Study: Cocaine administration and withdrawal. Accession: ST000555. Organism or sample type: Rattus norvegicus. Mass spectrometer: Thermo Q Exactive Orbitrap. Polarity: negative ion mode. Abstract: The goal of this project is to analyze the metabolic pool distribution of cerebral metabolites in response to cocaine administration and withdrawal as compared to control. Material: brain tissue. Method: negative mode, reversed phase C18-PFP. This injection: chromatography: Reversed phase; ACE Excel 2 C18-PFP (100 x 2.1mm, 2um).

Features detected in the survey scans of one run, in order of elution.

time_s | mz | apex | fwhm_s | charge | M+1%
317 | 744.6 | 7.4e3 | 3 | - | -
317 | 692.1 | 6.0e3 | 1 | - | -
318 | 816.1 | 3.8e4 | 5 | - | -
318 | 904.9 | 3.1e4 | 2 | 1 | 40
318 | 471.1 | 2.7e4 | 1 | - | -
318 | 879.3 | 2.2e4 | 7 | - | -
318 | 927.2 | 2.1e4 | 2 | - | -
318 | 479.2 | 1.9e4 | 5 | - | -
318 | 915.4 | 1.7e4 | 4 | - | -
318 | 608.0 | 1.5e4 | 3 | - | -
318 | 610.3 | 1.5e4 | 1 | - | -
318 | 575.7 | 1.5e4 | 3 | - | -
318 | 771.3 | 1.2e4 | 4 | - | -
318 | 111.3 | 1.1e4 | 3 | - | -
318 | 651.2 | 3.0e4 | 2 | 1 | 39
318 | 834.5 | 2.7e4 | 8 | - | -
318 | 615.2 | 2.6e4 | 3 | - | -
318 | 674.6 | 2.3e4 | 1 | - | -
318 | 559.5 | 1.6e4 | 2 | - | -
318 | 689.5 | 1.3e4 | 3 | - | -
318 | 760.8 | 1.2e4 | 3 | - | -
318 | 581.4 | 1.1e4 | 2 | - | -
318 | 869.9 | 6.3e3 | 3 | - | -
318 | 189.0 | 5.9e3 | 2 | - | -
318 | 273.1 | 3.7e4 | 2 | - | -
318 | 951.1 | 3.7e4 | 7 | - | -
318 | 891.1 | 3.6e4 | 2 | - | -
318 | 612.3 | 3.2e4 | 2 | - | -
318 | 457.2 | 3.0e4 | 4 | - | -
318 | 917.4 | 2.9e4 | 3 | - | -
318 | 877.5 | 2.6e4 | 2 | - | -
318 | 654.4 | 2.5e4 | 3 | - | -
318 | 606.9 | 2.3e4 | 3 | - | -
318 | 425.2 | 2.3e4 | 1 | - | -
318 | 657.6 | 2.2e4 | 2 | - | -
318 | 267.3 | 2.1e4 | 2 | - | -
318 | 727.2 | 1.8e4 | 2 | - | -
318 | 433.4 | 1.2e4 | 1 | - | -
319 | 817.2 | 4.0e4 | 5 | - | -
319 | 650.5 | 2.6e4 | 3 | - | -
319 | 749.7 | 1.9e4 | 2 | - | -
319 | 474.4 | 1.9e4 | 2 | - | -
319 | 128.9 | 1.9e4 | 3 | - | -
319 | 498.3 | 1.7e4 | 3 | - | -
319 | 664.4 | 1.6e4 | 3 | - | -
319 | 628.3 | 1.5e4 | 2 | - | -
319 | 701.6 | 8.9e3 | 3 | - | -
319 | 753.2 | 8.1e3 | 5 | - | -
319 | 682.1 | 4.0e4 | 6 | - | -
319 | 895.2 | 3.8e4 | 4 | - | -
319 | 649.0 | 2.6e4 | 2 | - | -
319 | 89.0 | 2.5e4 | 5 | - | -
319 | 637.4 | 2.4e4 | 4 | - | -
319 | 880.3 | 1.9e4 | 3 | - | -
319 | 441.3 | 1.5e4 | 2 | - | -
319 | 357.3 | 1.2e4 | 2 | - | -
319 | 849.0 | 1.0e4 | 3 | - | -
320 | 337.1 | 3.6e4 | 4 | - | -
320 | 312.7 | 3.2e4 | 3 | - | -
320 | 712.5 | 3.0e4 | 5 | - | -
320 | 361.0 | 2.3e4 | 1 | - | -
320 | 184.1 | 1.8e4 | 2 | - | -
320 | 473.3 | 1.6e4 | 3 | - | -
320 | 888.6 | 1.4e4 | 3 | - | -
320 | 700.8 | 3.2e4 | 2 | - | -
320 | 649.9 | 2.9e4 | 4 | - | -
320 | 338.2 | 2.0e4 | 3 | - | -
320 | 492.4 | 1.1e4 | 4 | - | -
320 | 663.3 | 3.8e4 | 2 | - | -
320 | 447.5 | 3.7e4 | 4 | - | -
320 | 587.1 | 2.6e4 | 3 | - | -
320 | 307.2 | 2.2e4 | 2 | - | -
320 | 101.1 | 1.8e4 | 4 | - | -
321 | 185.1 | 2.5e4 | 3 | - | -
321 | 862.0 | 2.2e4 | 3 | - | -
321 | 199.1 | 2.1e4 | 5 | - | -
321 | 498.1 | 2.7e4 | 2 | - | -
321 | 259.4 | 2.2e4 | 3 | - | -
321 | 872.5 | 1.6e4 | 5 | - | -
322 | 546.1 | 4.0e4 | 2 | - | -
322 | 863.9 | 1.8e4 | 3 | - | -
322 | 817.1 | 4.2e4 | 3 | - | -
322 | 831.7 | 2.8e4 | 2 | - | -
323 | 225.3 | 1.9e4 | 3 | - | -
323 | 334.4 | 1.8e4 | 3 | - | -
323 | 917.4 | 1.1e4 | 2 | - | -
323 | 443.3 | 1.1e4 | 6 | - | -
323 | 475.2 | 3.5e4 | 3 | - | -
323 | 892.5 | 3.2e4 | 3 | - | -
323 | 887.6 | 1.8e4 | 2 | - | -
324 | 635.2 | 3.8e4 | 3 | - | -
324 | 896.5 | 3.1e4 | 2 | - | -
324 | 298.4 | 2.5e4 | 2 | - | -
324 | 835.7 | 2.4e4 | 3 | - | -
324 | 203.2 | 1.9e4 | 2 | - | -
324 | 724.9 | 2.5e4 | 2 | - | -
324 | 359.3 | 4.2e4 | 3 | - | -
324 | 682.8 | 4.0e4 | 2 | - | -
324 | 319.3 | 2.8e4 | 2 | - | -
325 | 674.8 | 3.3e4 | 3 | - | -
325 | 335.3 | 4.2e4 | 3 | - | -
325 | 938.9 | 4.0e4 | 2 | - | -
325 | 439.3 | 3.3e4 | 3 | - | -
325 | 525.6 | 1.4e4 | 2 | - | -
326 | 758.8 | 4.2e4 | 2 | - | -
326 | 975.2 | 3.6e4 | 3 | - | -
326 | 425.2 | 4.0e4 | 2 | - | -
326 | 567.2 | 3.2e4 | 5 | - | -
327 | 309.4 | 3.3e4 | 3 | - | -
327 | 901.2 | 3.5e4 | 3 | - | -
327 | 524.8 | 3.3e4 | 5 | - | -
328 | 393.0 | 3.8e4 | 3 | - | -
328 | 638.7 | 2.8e4 | 3 | - | -
328 | 632.7 | 2.3e4 | 7 | - | -
328 | 617.7 | 2.1e4 | 4 | - | -
328 | 95.0 | 1.9e4 | 2 | - | -
328 | 392.3 | 3.4e4 | 3 | - | -
328 | 376.4 | 3.2e4 | 3 | - | -
328 | 944.5 | 2.8e4 | 3 | - | -
329 | 818.1 | 4.2e4 | 3 | - | -
329 | 578.8 | 3.5e4 | 2 | - | -
329 | 919.6 | 3.4e4 | 2 | - | -
329 | 213.3 | 3.1e4 | 3 | - | -
329 | 299.3 | 3.1e4 | 3 | - | -
329 | 367.3 | 1.8e4 | 4 | - | -
329 | 229.3 | 4.2e4 | 2 | - | -
329 | 628.3 | 4.1e4 | 2 | - | -
329 | 601.7 | 3.1e4 | 3 | - | -
329 | 994.2 | 3.0e4 | 3 | - | -
329 | 593.3 | 2.0e4 | 3 | - | -
329 | 185.1 | 1.7e4 | 3 | - | -
329 | 861.1 | 7.2e3 | 5 | - | -
329 | 272.4 | 2.9e4 | 1 | - | -
329 | 89.0 | 2.0e4 | 6 | - | -
329 | 745.4 | 1.9e4 | 3 | - | -
329 | 247.3 | 1.4e4 | 2 | - | -
330 | 580.2 | 3.4e4 | 2 | - | -
330 | 395.1 | 3.4e4 | 3 | - | -
330 | 291.3 | 3.0e4 | 2 | - | -
330 | 940.2 | 2.7e4 | 2 | - | -
330 | 397.6 | 2.0e4 | 3 | - | -
330 | 681.0 | 1.9e4 | 2 | 1 | 55
330 | 972.8 | 1.4e4 | 2 | - | -
330 | 775.2 | 1.0e4 | 3 | - | -
330 | 585.2 | 9.0e3 | 2 | - | -
330 | 209.2 | 8.3e3 | 2 | - | -
330 | 630.4 | 8.2e3 | 4 | - | -
330 | 938.4 | 3.8e4 | 2 | 1 | 58
330 | 301.4 | 3.5e4 | 4 | - | -
330 | 658.4 | 3.4e4 | 4 | - | -
330 | 817.2 | 3.0e4 | 2 | - | -
330 | 896.6 | 2.2e4 | 1 | - | -
330 | 918.1 | 2.1e4 | 3 | - | -
330 | 916.5 | 1.6e4 | 3 | - | -
330 | 688.6 | 1.4e4 | 6 | - | -
330 | 653.2 | 1.2e4 | 3 | - | -
330 | 951.3 | 1.2e4 | 5 | - | -
330 | 553.1 | 1.0e4 | 1 | - | -
330 | 968.8 | 9.8e3 | 2 | - | -
330 | 803.8 | 9.3e3 | 5 | - | -
330 | 729.4 | 7.2e3 | 5 | - | -
331 | 555.9 | 3.0e4 | 4 | - | -
331 | 354.8 | 2.3e4 | 1 | - | -
331 | 899.8 | 2.1e4 | 2 | - | -
331 | 609.4 | 1.9e4 | 1 | - | -
331 | 923.3 | 1.8e4 | 4 | - | -
331 | 398.9 | 1.6e4 | 4 | - | -
331 | 575.6 | 1.2e4 | 3 | - | -
331 | 814.1 | 9.7e3 | 3 | - | -
331 | 752.7 | 7.9e3 | 2 | - | -
331 | 121.1 | 7.6e3 | 4 | - | -
331 | 173.0 | 6.7e3 | 2 | - | -
331 | 368.5 | 5.9e3 | 3 | - | -
331 | 589.8 | 3.4e4 | 2 | 1 | 56
331 | 900.8 | 3.0e4 | 4 | - | -
331 | 339.3 | 2.8e4 | 2 | - | -
331 | 889.2 | 2.0e4 | 4 | - | -
331 | 770.7 | 1.9e4 | 3 | - | -
331 | 928.1 | 1.6e4 | 3 | - | -
331 | 762.6 | 1.4e4 | 2 | - | -
331 | 340.3 | 1.3e4 | 2 | - | -
331 | 886.5 | 1.3e4 | 2 | - | -
331 | 227.3 | 1.2e4 | 5 | - | -
331 | 328.5 | 1.0e4 | 2 | - | -
331 | 802.0 | 1.0e4 | 3 | - | -
331 | 925.3 | 9.2e3 | 3 | - | -
331 | 312.4 | 8.5e3 | 4 | - | -
331 | 515.4 | 8.3e3 | 4 | - | -
331 | 462.5 | 8.0e3 | 3 | - | -
331 | 780.4 | 7.9e3 | 6 | - | -
331 | 547.9 | 7.4e3 | 2 | - | -
331 | 572.7 | 6.2e3 | 3 | - | -
331 | 831.2 | 3.7e4 | 3 | - | -
331 | 856.4 | 3.5e4 | 4 | - | -
331 | 865.9 | 3.0e4 | 5 | 1 | 75
331 | 952.1 | 2.7e4 | 3 | - | -
331 | 773.6 | 1.9e4 | 5 | - | -
331 | 932.0 | 1.9e4 | 4 | - | -
331 | 237.2 | 1.9e4 | 2 | - | -
331 | 383.3 | 1.8e4 | 3 | - | -
